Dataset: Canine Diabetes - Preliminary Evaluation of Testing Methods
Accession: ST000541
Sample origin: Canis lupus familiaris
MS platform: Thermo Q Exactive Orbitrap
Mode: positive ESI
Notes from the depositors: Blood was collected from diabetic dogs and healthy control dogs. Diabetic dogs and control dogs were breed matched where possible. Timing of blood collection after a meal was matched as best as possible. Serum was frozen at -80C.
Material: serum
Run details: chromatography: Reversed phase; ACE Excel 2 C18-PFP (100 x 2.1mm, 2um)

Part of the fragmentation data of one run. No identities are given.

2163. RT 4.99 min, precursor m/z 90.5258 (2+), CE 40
56.9651:10000
58.5048:746
67.5100:4351
76.5151:5503
79.0179:821
85.5206:973
88.0232:1266

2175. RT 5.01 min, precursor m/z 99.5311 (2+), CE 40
56.0498:3533
56.9651:10000
58.5047:756
67.5100:3891
72.0443:779
72.0808:354
76.5151:6001
78.9970:390
79.0178:2096
82.0649:824
85.5204:1317
88.0232:3359
97.0077:2079
97.0286:400

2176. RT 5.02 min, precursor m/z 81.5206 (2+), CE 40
56.9651:10000
58.5048:604
60.9580:1221
67.5100:4419
69.5065:701
74.9754:216
76.5153:5371
78.5116:807
85.5206:576
87.5170:214
97.0078:208

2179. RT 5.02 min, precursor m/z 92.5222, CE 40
52.8931:288
56.9651:7383
57.0337:682
58.9612:723
59.9614:406
60.9580:10000
74.0603:326
75.0262:1335
81.0141:513
84.9596:3508
90.0196:668

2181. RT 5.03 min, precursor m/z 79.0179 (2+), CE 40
56.9651:10000
58.5048:483
67.5100:3521
76.5151:4731
85.5204:771

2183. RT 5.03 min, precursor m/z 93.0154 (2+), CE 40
56.9651:10000
57.0338:646
60.9580:9722
69.5066:5200
75.0262:1993
76.5151:844
78.5118:5112
84.9596:4370
87.5169:689
90.0196:924
91.0103:592
100.0153:637
102.9700:603
140.2841:473

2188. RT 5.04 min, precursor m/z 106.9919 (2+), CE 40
50.5654:285
56.9650:1090
57.0901:314
60.9579:1089
71.9293:329
78.9973:523
79.0543:1837
88.9527:2847
88.9902:316
97.0077:10000
117.3572:285
124.9741:356
125.0115:1080
125.9610:456

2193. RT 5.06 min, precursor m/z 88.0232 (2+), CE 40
56.9651:10000
58.5048:500
67.5100:3542
70.0651:310
74.9752:210
76.5152:5029
79.0179:671
85.5205:1130
88.0231:997

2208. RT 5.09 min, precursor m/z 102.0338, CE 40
55.0546:213
56.9651:5518
60.0448:479
61.0399:233
71.9520:204
79.0180:533
84.9597:10000
85.0285:376
88.0232:614

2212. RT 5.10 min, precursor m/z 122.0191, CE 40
56.9650:1980
61.0399:1287
78.9971:247
84.9597:10000
97.0077:1230
99.0031:242
102.9704:2371
105.0033:562
122.0192:2472

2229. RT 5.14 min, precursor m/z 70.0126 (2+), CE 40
55.1002:238
56.9651:10000
58.1675:250
67.5100:3159
76.5151:4001
85.5204:391
100.0932:262
104.6220:242
115.7691:254

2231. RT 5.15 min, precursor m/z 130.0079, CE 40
56.9650:2424
67.0543:225
69.0701:241
71.9292:253
78.9970:416
84.9597:10000
85.0286:227
88.9528:962
97.0077:3064
102.0221:416
102.9704:2238
107.0009:256
120.0240:274
120.9808:1377

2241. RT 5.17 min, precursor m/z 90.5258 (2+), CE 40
56.9651:10000
58.5048:688
67.5100:4253
76.5151:5435
79.0179:810
85.5204:943
88.0232:1174

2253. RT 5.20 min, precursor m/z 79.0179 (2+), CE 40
56.9650:10000
58.5048:421
67.5100:3586
76.5150:4802
85.5205:869
88.0232:294

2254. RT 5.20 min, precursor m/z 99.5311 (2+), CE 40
56.0498:1442
56.9651:10000
58.5049:948
67.5100:4733
71.0492:378
72.0443:808
76.5151:5855
78.9970:472
79.0179:3619
82.0651:467
85.5203:1048
88.0231:3643
97.0077:1745
97.0286:420

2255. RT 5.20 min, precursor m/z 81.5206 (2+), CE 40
56.9651:10000
58.5047:632
60.9580:1648
67.5100:4385
69.5065:767
74.9751:476
76.5151:5513
78.5118:627
85.5206:725
88.0232:223

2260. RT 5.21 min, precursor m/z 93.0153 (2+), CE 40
56.9651:9639
57.0338:823
60.9580:10000
69.5066:3909
75.0261:923
78.5118:5737
81.0003:431
81.0147:737
84.9596:4092
87.5170:523
90.0195:1616
91.0103:1007
108.8614:447
120.9804:489

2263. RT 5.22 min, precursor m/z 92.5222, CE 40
56.9652:9468
57.0338:1456
58.9611:1394
60.9580:10000
64.9548:361
68.0033:339
74.0601:431
75.0260:1552
84.9594:4319
90.0195:598
91.0102:477

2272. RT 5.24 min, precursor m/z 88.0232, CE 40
56.9651:10000
70.0651:358
77.0129:231
79.0178:856
86.0180:214
88.0231:700

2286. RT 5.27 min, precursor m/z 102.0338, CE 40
55.0547:290
56.9651:6035
60.0448:524
71.9518:264
79.0179:498
84.9597:10000
85.0284:354
88.0232:521

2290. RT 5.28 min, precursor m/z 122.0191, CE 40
56.9651:2273
61.0398:1434
84.9597:10000
85.9628:339
97.0078:1245
102.9704:2720
105.0030:758
122.0192:2576

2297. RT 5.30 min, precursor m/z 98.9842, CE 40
56.9651:10000
71.0490:495
72.0443:465
78.9970:545
79.0177:2252
88.0231:2773
97.0077:3193
97.0285:455
98.9841:6084

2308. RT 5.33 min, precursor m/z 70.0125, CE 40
56.9651:10000
58.5049:944
67.5100:2632

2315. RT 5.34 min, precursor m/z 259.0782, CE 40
54.1444:8091
64.3021:7622
97.0214:9492
141.7388:10000
191.5906:7974
218.0514:8223
227.2929:9692

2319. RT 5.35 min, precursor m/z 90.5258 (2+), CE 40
56.9651:10000
58.5049:801
67.5100:5098
76.5151:5034
79.0177:1185
85.5204:688
88.0232:1140

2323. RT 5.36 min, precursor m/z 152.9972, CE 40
55.9347:892
72.9370:800
78.9970:494
86.8703:217
88.9522:977
90.9474:355
92.9006:218
97.0077:10000
106.9920:281
120.0322:237
125.0024:3862
125.9610:296
135.9455:443

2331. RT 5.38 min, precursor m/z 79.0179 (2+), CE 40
56.9651:10000
58.5049:498
67.5100:3647
74.9754:205
76.5151:4834
85.5204:743
88.0232:343

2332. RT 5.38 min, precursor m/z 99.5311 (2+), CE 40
56.0497:555
56.9651:10000
58.5049:869
67.5101:4741
71.0492:378
72.0444:766
76.5151:4021
77.0127:461
78.9970:401
79.0179:2686
85.5204:1006
88.0231:3066
97.0077:1825
97.0285:400

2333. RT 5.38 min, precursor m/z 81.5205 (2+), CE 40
56.9651:10000
58.5048:420
60.9579:1771
67.5100:4407
69.5064:661
76.5150:4788
78.5117:783
85.5206:641
88.0228:361

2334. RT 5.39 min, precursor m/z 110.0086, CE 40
56.9650:10000
60.9452:902
65.9208:878
72.9370:986
79.0179:8530
88.0234:7305
97.0078:1311
100.0247:1124
105.0035:1925

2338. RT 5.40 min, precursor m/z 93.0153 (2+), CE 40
56.9651:10000
57.0338:519
60.9580:8965
67.5100:567
69.5064:4805
75.0260:1042
76.5151:601
78.5117:6279
84.9597:3474
87.5173:510
90.0195:1035
91.0103:491
96.9950:481
102.9701:842

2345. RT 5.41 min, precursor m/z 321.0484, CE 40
51.2748:8770
79.5819:8545
80.3429:9023
89.0552:8657
102.5737:9683
191.7644:9062
296.8437:10000

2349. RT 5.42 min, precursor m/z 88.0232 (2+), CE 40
56.9651:10000
58.5048:632
67.5100:3716
74.9754:234
76.5152:5405
77.0132:265
79.0179:765
85.5205:921
88.0231:1127

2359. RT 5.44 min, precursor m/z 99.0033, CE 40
56.9651:10000
71.0490:455
72.0443:291
78.9971:716
79.0177:2676
88.0231:2800
97.0077:2795
99.0031:2012

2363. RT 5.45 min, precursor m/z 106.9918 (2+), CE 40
56.9650:1897
60.9578:2251
65.0057:694
78.9970:562
79.0542:1938
88.9526:3452
97.0076:10000
109.1793:317
109.8299:374
125.0115:1428
145.3086:320

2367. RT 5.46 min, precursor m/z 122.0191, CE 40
56.9651:2241
61.0399:1520
84.9597:10000
85.9628:393
95.0491:277
97.0078:1704
99.0033:277
102.9704:2695
105.0031:750
122.0191:3086

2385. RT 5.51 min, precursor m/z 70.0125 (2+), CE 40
54.4344:209
56.0020:270
56.9651:10000
58.5048:363
62.6470:260
67.5100:4121
76.5151:4202
93.1190:206
110.2689:236
116.1660:222

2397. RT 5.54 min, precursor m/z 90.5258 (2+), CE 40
56.9651:10000
58.5048:802
67.5100:4138
76.5151:5532
79.0179:708
85.5206:1055
88.0231:1121

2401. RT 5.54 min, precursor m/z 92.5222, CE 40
56.9651:7505
57.0339:1106
58.9610:1227
59.9611:458
60.9580:10000
65.0530:267
75.0262:518
81.0145:474
84.9595:3494
90.0196:743
90.0788:279
91.0102:497

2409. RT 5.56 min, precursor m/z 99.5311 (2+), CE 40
56.9651:10000
58.5048:865
67.5100:3740
71.0493:306
72.0445:681
76.5151:5269
77.0129:371
78.9970:331
79.0179:2382
85.5205:1442
86.0180:312
88.0231:3630
97.0076:1158
97.0286:606

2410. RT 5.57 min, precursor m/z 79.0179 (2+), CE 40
56.9651:10000
58.5048:629
67.5100:3923
74.9754:223
76.5151:4382
85.5206:504
88.0231:260

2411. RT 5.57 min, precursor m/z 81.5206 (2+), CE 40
56.9651:10000
58.5049:386
60.9580:1459
67.5101:3708
69.5064:902
76.5151:5200
78.5117:737
85.5204:789

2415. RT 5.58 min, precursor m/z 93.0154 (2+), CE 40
56.9651:7212
57.0338:706
59.9613:423
60.5013:547
60.9580:10000
69.5065:3210
75.0262:398
76.5150:588
78.5117:6084
84.9600:3848
87.5171:600
91.0106:477
102.9700:1357
126.6353:398

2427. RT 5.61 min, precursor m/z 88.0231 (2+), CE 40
56.9651:10000
58.5049:523
67.5100:3953
74.9756:208
76.5152:4109
77.0127:312
79.0179:651
85.5205:867
88.0234:827

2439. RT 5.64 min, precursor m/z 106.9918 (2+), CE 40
56.9651:1055
58.8320:408
60.9580:980
61.8675:437
65.0058:823
72.5511:433
75.5719:493
78.9970:598
79.0543:1908
88.9527:2500
97.0077:10000
100.8037:436
125.0110:640
208.5724:465

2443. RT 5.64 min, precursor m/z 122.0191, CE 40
56.9651:2959
61.0399:2235
78.9970:853
79.0180:517
84.9597:10000
85.9634:237
88.0234:880
95.0491:298
97.0077:4133
99.0031:1016
102.9703:3057
105.0032:908
122.0192:8340

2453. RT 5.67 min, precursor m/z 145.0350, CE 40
56.9652:1892
84.9597:10000
85.9631:271
97.0079:496
99.0033:267
102.9702:2712
105.0031:264
116.9656:450
120.9809:1270
122.0191:1655
138.9908:348

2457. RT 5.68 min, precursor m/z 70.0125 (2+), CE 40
53.3284:208
56.9043:218
56.9651:10000
58.5050:277
61.5717:210
63.4919:239
67.5100:3359
71.6940:214
76.5150:4789
85.5206:996
96.0610:206
104.8589:223

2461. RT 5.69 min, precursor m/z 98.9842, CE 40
56.9651:10000
72.0445:280
78.9969:304
79.0179:2739
87.0041:450
88.0231:2700
97.0076:1185
98.9841:4070

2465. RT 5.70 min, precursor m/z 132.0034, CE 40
56.9651:1550
72.9371:10000
75.0136:803
78.9973:1005
84.9597:5264
86.0966:8418
90.9032:1763
90.9476:7114
97.0078:3079
99.0032:4438
102.9701:1572
108.9581:1182
113.9640:1293
122.0190:6279

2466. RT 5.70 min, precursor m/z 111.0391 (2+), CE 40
56.9651:10000
58.5049:740
67.5101:4685
70.0127:1212
76.5150:5479
77.0129:724
79.0179:6284
83.0488:401
85.5206:1554
87.0037:1324
88.0231:8325
94.0283:396
97.0096:762
97.0286:1098

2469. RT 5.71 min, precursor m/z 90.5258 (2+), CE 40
56.9650:10000
58.5048:581
67.5100:4263
76.5152:5283
79.0179:899
85.5206:848
88.0231:1304

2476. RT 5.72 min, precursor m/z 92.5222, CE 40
56.9651:4600
57.0337:503
58.9610:891
59.9612:349
60.9580:10000
65.9873:218
81.0141:379
84.9598:1814
89.0212:247
90.0198:1401

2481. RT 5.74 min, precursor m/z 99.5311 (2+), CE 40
56.9651:10000
58.5048:644
67.5100:3569
76.5153:5659
77.0129:460
79.0179:1586
85.5206:1334
86.0180:444
87.0039:593
88.0231:3889
97.0078:587
97.0285:322

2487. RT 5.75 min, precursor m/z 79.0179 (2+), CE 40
56.9651:10000
58.5048:522
67.5100:3589
76.5151:4377
85.5204:858
88.0232:263

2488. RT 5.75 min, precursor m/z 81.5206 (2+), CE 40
56.9651:10000
58.5048:527
59.5214:475
60.9580:897
67.5101:4033
68.5263:285
69.5065:338
71.0291:829
74.9752:315
76.5151:5288
78.5118:386
79.0177:270
85.5204:967
88.0231:306

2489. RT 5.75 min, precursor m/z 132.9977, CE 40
55.9347:1045
56.9651:1353
60.0401:626
70.9420:1349
72.9372:1650
84.9598:1042
84.9651:712
88.0392:1245
88.9524:745
97.0078:10000
118.1383:710
125.9615:1140

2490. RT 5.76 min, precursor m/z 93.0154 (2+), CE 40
56.9651:5088
57.0337:1049
59.5213:1133
60.5013:690
60.9580:10000
68.5265:498
69.5065:4639
71.0292:4204
78.5117:6392
80.0341:1500
81.0145:420
82.0049:433
84.9598:2903
90.0198:1058

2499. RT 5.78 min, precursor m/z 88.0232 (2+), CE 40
56.9651:10000
58.5048:548
67.5100:3398
70.0651:338
74.9756:212
76.5152:4878
77.0129:383
79.0179:591
85.5205:1128
86.0181:385
88.0233:1086

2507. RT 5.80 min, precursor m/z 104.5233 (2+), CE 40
56.9651:10000
58.0654:4480
60.0811:1421
60.9581:5801
61.0398:2332
67.5100:3005
69.5066:2722
76.5151:3020
78.5117:2812
79.0181:1316
84.9597:4106
86.9925:2581
88.0232:1464
123.0140:3582

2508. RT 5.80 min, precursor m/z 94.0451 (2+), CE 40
56.9651:1731
59.5214:1949
64.9548:1239
68.5265:1545
71.0291:10000
71.5047:490
71.5296:1344
72.0280:461
78.5117:299
80.0344:4329
80.5101:1174
80.5345:872
84.9594:519
91.0102:335

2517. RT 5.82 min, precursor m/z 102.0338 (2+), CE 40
56.9651:10000
58.5048:594
59.0606:316
60.0448:354
60.9580:260
67.5100:4011
74.9755:239
76.5152:5269
79.0179:2222
84.9597:1527
85.5205:774
88.0231:3579
88.5251:201
97.0284:388

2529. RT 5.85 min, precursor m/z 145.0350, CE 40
56.9651:1711
78.9971:481
84.9597:10000
85.9631:378
97.0076:1686
99.0035:437
102.9704:2690
120.9807:1511
121.9660:253
122.0191:6147
138.9920:326

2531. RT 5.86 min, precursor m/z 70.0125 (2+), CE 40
56.9651:10000
58.5049:416
67.5101:3843
73.3058:244
76.5151:3759
84.3387:226
85.5204:584
90.1106:243
94.0697:247
94.4060:313
110.2996:261

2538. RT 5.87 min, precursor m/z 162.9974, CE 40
56.9651:1620
61.9169:205
80.9451:3127
84.9597:10000
87.9992:226
89.8957:206
96.1092:215
98.9560:384
102.9705:2361
116.9661:8804
117.9796:309
120.9808:1194
135.0073:389
139.9821:5015

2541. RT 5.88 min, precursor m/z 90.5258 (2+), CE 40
56.9651:10000
58.5049:841
67.5100:4102
76.5151:5400
79.0177:696
85.5204:982
88.0232:1298

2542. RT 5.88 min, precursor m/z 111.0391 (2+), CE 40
56.9651:10000
58.5048:1002
67.5100:4084
76.5151:5630
77.0129:1045
79.0179:7344
85.5206:1573
87.0040:5317
88.0043:1891
88.0231:7554
96.0095:1146
97.0095:2061
113.9635:1083
131.9742:1100

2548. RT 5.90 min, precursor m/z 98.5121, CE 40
56.9651:10000
71.0492:460
72.9372:992
74.9754:251
77.9987:267
79.0179:2559
87.0040:6157
88.0231:2915
90.9477:712
96.0094:1389
97.0081:799

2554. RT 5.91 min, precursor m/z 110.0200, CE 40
56.9651:3269
72.9370:425
77.9989:618
79.0180:1917
87.0040:10000
88.0042:711
88.0231:2695
90.9480:545
96.0094:2563
97.0096:595

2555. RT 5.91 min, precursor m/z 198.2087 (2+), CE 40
55.0546:213
58.0655:10000
59.0687:316
84.0806:349
140.1430:2891
143.1539:356
256.2736:1187

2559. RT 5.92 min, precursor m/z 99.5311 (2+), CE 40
56.9651:10000
58.5049:773
67.5100:4351
76.5151:5781
77.0126:525
79.0177:2371
85.5203:1718
86.0180:440
87.0040:1202
88.0231:3962
97.0087:640
97.0285:609
113.9634:850
131.9740:767

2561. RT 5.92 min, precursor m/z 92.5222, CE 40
56.0499:304
56.9651:2627
58.9612:1003
59.9612:267
60.9580:10000
71.0291:422
81.0142:701
84.9595:770
90.0195:961

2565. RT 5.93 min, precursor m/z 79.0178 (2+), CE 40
56.9651:10000
58.5049:623
67.5100:4087
76.5152:4214
85.5206:627

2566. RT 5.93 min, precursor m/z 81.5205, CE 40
56.9651:10000
60.9580:527
71.0290:1283
79.0180:323

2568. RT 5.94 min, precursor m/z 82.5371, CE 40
56.0497:220
56.9651:7275
58.9980:248
60.0218:641
71.0291:10000
72.0279:324
77.0083:296
80.0344:4895
81.0329:202

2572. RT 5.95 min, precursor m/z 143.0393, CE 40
56.9425:499
56.9651:1287
72.9372:592
84.9597:10000
90.9477:263
97.0077:753
102.9704:2598
113.9634:403
120.0235:904
120.9807:1453
131.9741:420
138.9911:289

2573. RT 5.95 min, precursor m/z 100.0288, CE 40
56.9651:10000
77.0129:726
79.0177:2118
86.0179:394
88.0231:2512
97.0087:446

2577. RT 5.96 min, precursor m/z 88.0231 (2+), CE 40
56.9651:10000
58.5048:398
60.0448:272
67.5100:3152
70.0651:637
74.9753:338
76.5152:5000
77.0129:366
79.0178:624
85.5206:947
86.0178:537
88.0231:1002

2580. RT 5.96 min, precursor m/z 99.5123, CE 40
56.9651:10000
70.0128:409
72.9372:356
74.9754:202
77.0128:859
79.0180:1772
87.0039:1755
88.0041:523
88.0231:2610
96.0093:708
97.0091:580
97.0285:436

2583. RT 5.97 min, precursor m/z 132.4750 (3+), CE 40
55.0546:1133
58.0655:10000
59.0688:414
69.0700:739
72.9372:481
85.0887:2115
100.1120:721
123.1165:363
126.1275:306
140.1433:1635
157.1698:1324

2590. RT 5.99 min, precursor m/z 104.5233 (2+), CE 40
56.9651:8770
58.0655:5596
60.0810:2029
60.9580:10000
61.0398:1019
67.5100:3594
69.5066:4836
76.5151:3123
78.5117:5806
79.0180:1312
81.0142:2820
84.9599:5068
90.0195:2494
91.0103:2683

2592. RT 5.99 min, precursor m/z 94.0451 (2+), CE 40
50.5163:388
56.9651:387
59.5213:2100
62.0241:222
64.9549:404
68.5265:1466
71.0291:10000
71.5298:1492
72.0278:837
80.0344:4187
80.5348:776
81.0332:237
100.0244:472
118.0349:429

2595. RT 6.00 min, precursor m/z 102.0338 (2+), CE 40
56.9651:10000
58.5048:730
59.0607:204
60.0447:239
67.5100:4521
70.0126:248
76.5151:5420
79.0177:2568
84.9596:369
85.5204:837
88.0232:4138
97.0286:345

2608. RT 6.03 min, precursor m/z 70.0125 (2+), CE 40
56.9651:10000
67.5101:2827
76.5150:3222
79.0186:370
85.5206:568
104.3669:413
139.4255:388
140.2808:353

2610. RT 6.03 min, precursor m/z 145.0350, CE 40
56.9651:1720
58.0655:576
60.9868:288
78.9970:770
84.9597:10000
97.0077:3052
99.0033:522
102.9704:2563
120.9806:1230
121.9661:302
122.0191:9741
138.9920:330

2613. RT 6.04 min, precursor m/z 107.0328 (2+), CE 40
56.9651:6055
66.1978:4363
76.1907:4470
79.0542:6650
80.0495:5107
87.0042:4475
89.3545:4314
93.0199:4473
96.0092:5542
97.0077:10000
118.6590:4111
119.1568:4402
142.2304:5063
175.8219:4626

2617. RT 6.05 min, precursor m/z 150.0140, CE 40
71.9294:728
80.9927:332
84.9597:403
90.9034:1321
97.0078:2327
99.0032:6016
100.0244:316
105.0032:1054
118.0347:352
122.0191:10000
125.9610:1099
128.0193:444
146.0299:417
150.0143:5630

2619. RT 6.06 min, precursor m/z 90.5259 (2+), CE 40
56.9651:10000
58.5049:751
67.5100:4507
76.5152:5288
79.0180:809
85.5205:805
88.0233:930

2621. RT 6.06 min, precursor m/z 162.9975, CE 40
56.9650:1188
79.9430:206
80.9450:3047
84.9597:8193
98.9556:1084
102.9704:2156
115.9699:225
116.9662:10000
120.9808:1132
135.0078:331
139.9820:6313
140.0301:322

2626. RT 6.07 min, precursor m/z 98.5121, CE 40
56.9651:8994
71.0493:475
72.9372:1644
77.9986:370
79.0180:1868
86.0066:487
87.0040:10000
88.0043:455
88.0232:2688
90.9477:1287
96.0095:2114
97.0092:544

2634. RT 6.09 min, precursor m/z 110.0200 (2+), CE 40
56.9651:1410
67.5100:655
76.5151:1020
77.9987:483
79.0179:961
85.5207:373
87.0040:10000
87.5059:477
88.0042:659
88.0232:1337
96.0095:2421
97.0095:724
113.9635:2358
131.9740:2250
